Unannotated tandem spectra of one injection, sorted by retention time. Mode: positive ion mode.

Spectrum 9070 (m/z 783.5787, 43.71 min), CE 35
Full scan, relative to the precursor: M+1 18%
386.358, 45
471.802, 57
502.401, 100
520.725, 55
521.389, 74
523.338, 33
553.275, 49
582.941, 35
600.386, 34
708.849, 32

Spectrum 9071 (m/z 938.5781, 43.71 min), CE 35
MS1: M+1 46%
322.131, 16
570.433, 35
592.689, 19
682.624, 70
684.193, 36
801.422, 31
804.240, 100
867.311, 43
902.510, 46
920.940, 16

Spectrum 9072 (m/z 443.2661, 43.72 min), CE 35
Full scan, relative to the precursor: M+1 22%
183.101, 72
196.986, 42
271.189, 67
285.107, 35
354.394, 17
355.154, 100
369.311, 28
383.265, 23
399.481, 21
425.290, 18

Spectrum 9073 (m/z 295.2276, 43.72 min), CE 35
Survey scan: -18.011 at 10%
277.193, 100

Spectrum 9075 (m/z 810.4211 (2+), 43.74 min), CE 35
680.019, 62
722.607, 19
736.541, 100
737.404, 15
787.890, 13
788.636, 10
793.172, 10
1065.488, 10
1164.476, 17
1165.535, 11

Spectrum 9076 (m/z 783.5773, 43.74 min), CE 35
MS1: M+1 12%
502.427, 100
520.377, 52
521.465, 67
554.480, 36
558.713, 63
642.488, 58
652.817, 41
740.225, 35
747.433, 35
765.564, 47

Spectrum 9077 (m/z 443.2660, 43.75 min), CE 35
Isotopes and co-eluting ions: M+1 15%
142.034, 15
182.893, 47
191.171, 20
197.012, 39
267.214, 30
271.212, 57
285.160, 17
299.272, 21
355.148, 100
424.998, 26

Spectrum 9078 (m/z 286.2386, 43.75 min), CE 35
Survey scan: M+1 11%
97.088, 4
109.135, 6
123.125, 5
127.107, 4
137.058, 4
193.130, 3
211.137, 89
240.269, 17
268.142, 100
271.143, 6

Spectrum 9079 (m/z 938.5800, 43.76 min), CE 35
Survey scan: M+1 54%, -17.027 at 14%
357.100, 36
660.648, 66
706.039, 36
753.108, 50
770.756, 34
791.190, 100
797.822, 35
851.435, 45
878.235, 63
888.229, 58

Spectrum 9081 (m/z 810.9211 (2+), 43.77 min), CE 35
666.027, 23
679.818, 54
680.452, 48
722.321, 17
723.035, 17
736.310, 100
736.989, 99
788.043, 24
1164.448, 34
1165.515, 18

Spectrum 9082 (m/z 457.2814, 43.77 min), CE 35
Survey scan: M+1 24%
137.089, 3
197.081, 69
215.086, 8
263.250, 2
266.864, 2
281.046, 7
285.157, 61
299.159, 3
350.873, 11
369.145, 100

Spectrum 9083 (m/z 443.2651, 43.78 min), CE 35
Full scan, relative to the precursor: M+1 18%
183.234, 15
191.166, 27
197.121, 44
214.098, 15
227.253, 12
285.008, 70
355.094, 100
369.062, 26
411.217, 30
425.430, 45

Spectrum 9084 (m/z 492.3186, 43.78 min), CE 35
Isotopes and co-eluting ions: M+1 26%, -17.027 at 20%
215.115, 5
285.081, 11
319.232, 5
352.315, 4
386.189, 5
387.072, 23
456.409, 18
457.020, 100
474.301, 8
475.281, 4

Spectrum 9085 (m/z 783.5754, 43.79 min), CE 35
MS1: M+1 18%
377.369, 15
472.012, 23
494.952, 26
502.550, 100
503.495, 30
520.444, 40
521.546, 27
545.296, 11
600.439, 10
642.409, 36

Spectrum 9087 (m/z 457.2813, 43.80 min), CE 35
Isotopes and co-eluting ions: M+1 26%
131.116, 2
155.070, 1
197.018, 82
215.167, 6
266.850, 2
281.001, 8
285.090, 61
350.390, 1
351.029, 12
369.113, 100

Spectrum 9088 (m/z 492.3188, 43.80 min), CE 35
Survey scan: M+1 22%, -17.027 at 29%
215.163, 5
285.132, 9
295.093, 4
321.921, 4
351.434, 37
352.312, 8
387.136, 8
410.919, 4
456.865, 100
474.468, 5

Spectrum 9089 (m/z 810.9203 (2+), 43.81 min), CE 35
680.032, 44
722.579, 11
736.530, 100
737.387, 9
787.777, 7
788.425, 8
1065.471, 7
1164.494, 15
1165.493, 9
1221.467, 8

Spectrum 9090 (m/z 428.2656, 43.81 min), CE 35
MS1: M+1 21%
126.133, 39
150.012, 20
156.171, 2
168.152, 19
186.154, 61
197.110, 100
238.087, 62
256.189, 100
358.425, 2
387.009, 2

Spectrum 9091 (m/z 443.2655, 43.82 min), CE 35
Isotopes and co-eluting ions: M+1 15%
191.206, 16
197.001, 30
213.047, 8
260.168, 11
285.131, 70
299.281, 10
317.297, 18
355.236, 100
359.216, 9
425.245, 17

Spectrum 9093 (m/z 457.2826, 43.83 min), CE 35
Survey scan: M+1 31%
131.040, 3
196.972, 78
215.099, 6
263.268, 2
267.202, 1
281.193, 13
285.114, 57
350.890, 9
369.117, 100

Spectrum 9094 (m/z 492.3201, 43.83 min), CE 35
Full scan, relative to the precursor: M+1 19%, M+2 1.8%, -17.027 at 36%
219.105, 3
285.289, 12
350.266, 9
351.122, 7
351.727, 12
352.332, 5
381.158, 6
456.878, 100
464.305, 3
474.278, 5

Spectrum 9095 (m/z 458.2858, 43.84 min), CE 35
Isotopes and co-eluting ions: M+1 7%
155.114, 4
197.031, 53
198.035, 28
282.184, 6
285.065, 28
286.207, 37
350.932, 4
351.943, 12
369.277, 27
370.240, 100

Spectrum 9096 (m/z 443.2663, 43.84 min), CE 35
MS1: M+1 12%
196.964, 63
271.202, 19
285.277, 25
299.206, 52
355.277, 100
395.481, 41
397.947, 19
400.316, 27
415.347, 21
425.334, 32

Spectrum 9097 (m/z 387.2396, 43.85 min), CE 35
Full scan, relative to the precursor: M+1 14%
153.128, 2
155.157, 3
197.062, 6
215.083, 47
281.221, 5
285.275, 1
299.089, 100
327.234, 2
369.156, 83

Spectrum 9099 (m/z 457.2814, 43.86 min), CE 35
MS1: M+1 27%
131.131, 4
155.144, 3
196.971, 75
215.048, 5
266.945, 3
281.199, 6
285.080, 51
350.877, 10
369.155, 100

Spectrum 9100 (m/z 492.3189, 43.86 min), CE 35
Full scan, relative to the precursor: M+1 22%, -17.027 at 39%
285.050, 28
287.348, 24
321.181, 18
350.843, 98
352.102, 75
381.328, 71
431.033, 23
435.658, 20
456.493, 57
457.220, 100

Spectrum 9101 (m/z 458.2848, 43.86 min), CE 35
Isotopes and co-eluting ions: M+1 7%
197.007, 64
198.029, 41
215.073, 7
216.186, 4
282.223, 7
285.102, 32
286.131, 47
351.805, 14
369.113, 32
370.151, 100

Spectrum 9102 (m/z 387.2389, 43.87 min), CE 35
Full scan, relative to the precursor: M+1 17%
127.038, 11
155.113, 2
197.081, 5
215.026, 52
238.815, 2
281.128, 3
299.125, 100
327.109, 2
369.122, 73

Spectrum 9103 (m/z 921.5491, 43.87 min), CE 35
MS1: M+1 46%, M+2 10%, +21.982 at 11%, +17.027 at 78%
531.370, 97
571.602, 100
609.388, 29
625.326, 59
771.017, 33
782.193, 32
783.173, 29
789.990, 48
833.336, 64
903.495, 85

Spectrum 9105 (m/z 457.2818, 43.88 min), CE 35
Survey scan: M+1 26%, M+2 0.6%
131.152, 3
197.084, 84
215.029, 9
263.277, 2
266.882, 3
281.073, 10
285.128, 66
350.821, 14
369.146, 100

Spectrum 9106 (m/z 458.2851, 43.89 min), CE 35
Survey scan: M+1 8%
197.019, 57
198.029, 39
215.113, 5
281.181, 5
282.133, 5
285.126, 35
286.160, 53
351.906, 13
369.356, 30
370.278, 100

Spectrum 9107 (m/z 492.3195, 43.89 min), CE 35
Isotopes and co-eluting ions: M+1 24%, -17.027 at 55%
171.145, 3
243.103, 3
285.226, 2
350.968, 4
351.782, 8
368.965, 3
381.185, 8
456.345, 19
456.998, 100
474.332, 5

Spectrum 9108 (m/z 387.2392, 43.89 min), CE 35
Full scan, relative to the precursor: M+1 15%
127.088, 15
131.055, 1
137.145, 6
153.000, 2
155.162, 3
197.115, 7
215.145, 58
281.299, 4
299.166, 100
369.320, 82

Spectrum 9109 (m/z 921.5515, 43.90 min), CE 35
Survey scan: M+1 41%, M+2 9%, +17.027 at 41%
340.753, 33
459.431, 34
522.856, 41
577.588, 42
639.399, 48
694.336, 84
709.841, 98
743.796, 100
760.933, 39
821.276, 39

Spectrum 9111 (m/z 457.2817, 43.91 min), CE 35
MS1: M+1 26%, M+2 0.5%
131.093, 3
137.169, 3
155.187, 3
196.959, 82
215.097, 7
266.925, 3
281.081, 9
285.066, 65
350.806, 10
369.131, 100

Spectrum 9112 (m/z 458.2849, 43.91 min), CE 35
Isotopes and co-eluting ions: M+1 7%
197.012, 59
198.106, 38
216.114, 6
282.067, 8
285.144, 32
286.145, 46
351.191, 5
352.032, 10
369.346, 40
370.186, 100

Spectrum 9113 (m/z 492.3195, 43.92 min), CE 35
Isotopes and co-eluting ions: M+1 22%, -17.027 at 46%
285.118, 4
369.029, 2
456.932, 100
474.208, 2

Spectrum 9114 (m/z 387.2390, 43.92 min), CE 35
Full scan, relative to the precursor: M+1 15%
127.154, 13
131.071, 1
155.038, 4
196.971, 5
215.197, 52
281.036, 5
299.108, 100
369.174, 82

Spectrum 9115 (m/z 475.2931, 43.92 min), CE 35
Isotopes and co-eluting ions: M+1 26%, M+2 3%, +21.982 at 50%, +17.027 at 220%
180.036, 33
185.200, 60
195.103, 38
223.016, 59
401.229, 40
403.165, 79
429.460, 33
440.016, 45
457.287, 100
466.873, 83

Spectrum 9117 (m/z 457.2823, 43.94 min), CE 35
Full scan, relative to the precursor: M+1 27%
131.112, 2
155.105, 3
197.080, 66
215.181, 7
263.189, 2
266.841, 1
281.071, 9
285.072, 57
350.979, 9
369.113, 100

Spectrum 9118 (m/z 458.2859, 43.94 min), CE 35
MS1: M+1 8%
196.988, 53
197.985, 36
215.116, 5
281.075, 4
282.149, 6
285.093, 33
286.130, 42
351.956, 9
369.228, 30
370.210, 100

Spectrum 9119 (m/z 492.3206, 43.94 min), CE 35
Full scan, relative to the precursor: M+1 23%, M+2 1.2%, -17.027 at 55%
174.056, 1
285.078, 6
350.714, 3
351.408, 4
352.036, 4
380.890, 2
419.409, 3
456.989, 100
474.446, 8

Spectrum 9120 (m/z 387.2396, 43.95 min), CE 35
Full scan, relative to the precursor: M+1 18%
127.081, 10
155.035, 4
196.989, 5
215.154, 54
238.882, 1
281.165, 4
299.139, 100
327.122, 1
369.157, 76

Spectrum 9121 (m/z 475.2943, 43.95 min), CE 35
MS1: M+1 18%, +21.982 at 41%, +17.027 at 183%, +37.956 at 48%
195.047, 49
365.902, 28
411.866, 30
414.947, 36
431.045, 35
447.333, 50
448.483, 16
457.449, 100
458.436, 22
467.255, 63

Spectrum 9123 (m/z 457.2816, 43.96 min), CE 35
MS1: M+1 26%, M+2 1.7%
131.122, 4
155.055, 3
197.097, 84
215.011, 5
266.844, 3
280.895, 6
285.139, 62
350.849, 12
368.689, 12
369.304, 100

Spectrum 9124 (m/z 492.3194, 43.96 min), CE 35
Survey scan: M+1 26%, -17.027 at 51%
215.232, 1
284.966, 5
351.087, 4
352.136, 4
369.162, 3
381.209, 2
421.321, 2
456.885, 100
474.431, 3

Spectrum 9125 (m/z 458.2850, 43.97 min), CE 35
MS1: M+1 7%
197.037, 49
198.132, 31
215.052, 4
282.112, 5
285.131, 31
286.198, 39
351.144, 3
351.933, 12
369.377, 28
370.215, 100

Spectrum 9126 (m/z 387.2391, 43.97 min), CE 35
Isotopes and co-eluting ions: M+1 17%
126.969, 18
137.090, 2
197.037, 6
215.154, 53
239.023, 1
252.720, 1
281.216, 6
299.115, 100
327.330, 2
369.242, 96

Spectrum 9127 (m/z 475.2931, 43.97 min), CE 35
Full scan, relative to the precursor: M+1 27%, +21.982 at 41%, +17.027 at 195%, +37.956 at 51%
171.179, 23
236.200, 46
258.886, 72
335.081, 37
372.924, 87
431.861, 26
447.308, 98
448.459, 38
457.253, 73
466.826, 100

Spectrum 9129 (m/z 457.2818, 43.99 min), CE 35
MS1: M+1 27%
131.086, 2
197.010, 92
215.059, 9
263.178, 1
266.852, 2
281.073, 7
285.147, 71
350.745, 15
351.395, 1
369.194, 100

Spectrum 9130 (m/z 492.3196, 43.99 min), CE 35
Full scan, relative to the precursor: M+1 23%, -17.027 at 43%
285.169, 6
321.875, 3
350.909, 28
351.798, 12
352.402, 6
369.189, 7
381.300, 3
387.094, 3
411.250, 5
456.783, 100

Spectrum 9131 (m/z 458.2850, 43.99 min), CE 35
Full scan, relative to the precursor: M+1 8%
196.981, 61
198.114, 39
215.209, 5
285.098, 32
286.194, 50
351.079, 5
352.063, 9
369.151, 28
370.116, 100
427.097, 5

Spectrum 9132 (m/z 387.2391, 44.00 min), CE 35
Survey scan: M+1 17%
108.985, 2
127.156, 12
137.179, 4
155.092, 4
196.836, 3
215.170, 46
281.198, 2
299.173, 100
364.899, 2
369.225, 79

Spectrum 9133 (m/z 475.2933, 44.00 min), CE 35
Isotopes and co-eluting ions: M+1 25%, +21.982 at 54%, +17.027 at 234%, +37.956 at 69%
195.240, 96
222.142, 53
377.693, 43
383.659, 22
398.008, 61
401.104, 56
428.928, 31
441.085, 22
457.517, 64
466.887, 100

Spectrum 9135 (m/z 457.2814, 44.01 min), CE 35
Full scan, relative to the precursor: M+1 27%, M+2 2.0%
137.107, 3
155.090, 2
197.000, 68
215.088, 9
263.249, 1
266.818, 2
281.146, 7
285.164, 65
350.986, 12
369.135, 100

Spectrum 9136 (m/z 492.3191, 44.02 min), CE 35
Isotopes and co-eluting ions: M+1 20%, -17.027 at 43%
285.006, 5
319.202, 3
351.350, 11
352.007, 5
352.911, 4
381.256, 5
387.063, 2
456.427, 18
457.105, 100
474.423, 3

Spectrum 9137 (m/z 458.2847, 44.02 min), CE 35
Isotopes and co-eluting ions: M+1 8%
197.004, 37
198.029, 30
282.097, 7
285.119, 36
286.213, 35
315.097, 6
351.905, 10
369.187, 18
370.239, 100
427.256, 11

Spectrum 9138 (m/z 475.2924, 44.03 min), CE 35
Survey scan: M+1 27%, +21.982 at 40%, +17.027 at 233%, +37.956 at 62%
195.116, 59
223.165, 58
347.332, 45
363.407, 28
373.218, 33
378.685, 41
422.807, 29
439.302, 82
457.423, 100
466.395, 62

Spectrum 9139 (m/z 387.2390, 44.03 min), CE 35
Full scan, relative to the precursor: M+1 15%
127.050, 12
135.152, 1
155.024, 6
197.066, 5
215.177, 53
233.071, 1
281.082, 2
299.207, 100
350.996, 3
369.228, 74

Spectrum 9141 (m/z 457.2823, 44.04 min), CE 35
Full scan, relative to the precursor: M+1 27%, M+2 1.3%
130.997, 3
137.172, 3
196.987, 74
215.070, 6
266.942, 2
281.085, 9
285.146, 63
351.025, 12
369.130, 100
438.735, 2

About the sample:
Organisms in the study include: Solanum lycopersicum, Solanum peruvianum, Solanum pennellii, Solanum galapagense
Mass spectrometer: LTQ-FT (Thermo Fisher Scientific)
Sample: organism: Solanum pennellii; tissue: fruit; cultivar: LA0716
Title: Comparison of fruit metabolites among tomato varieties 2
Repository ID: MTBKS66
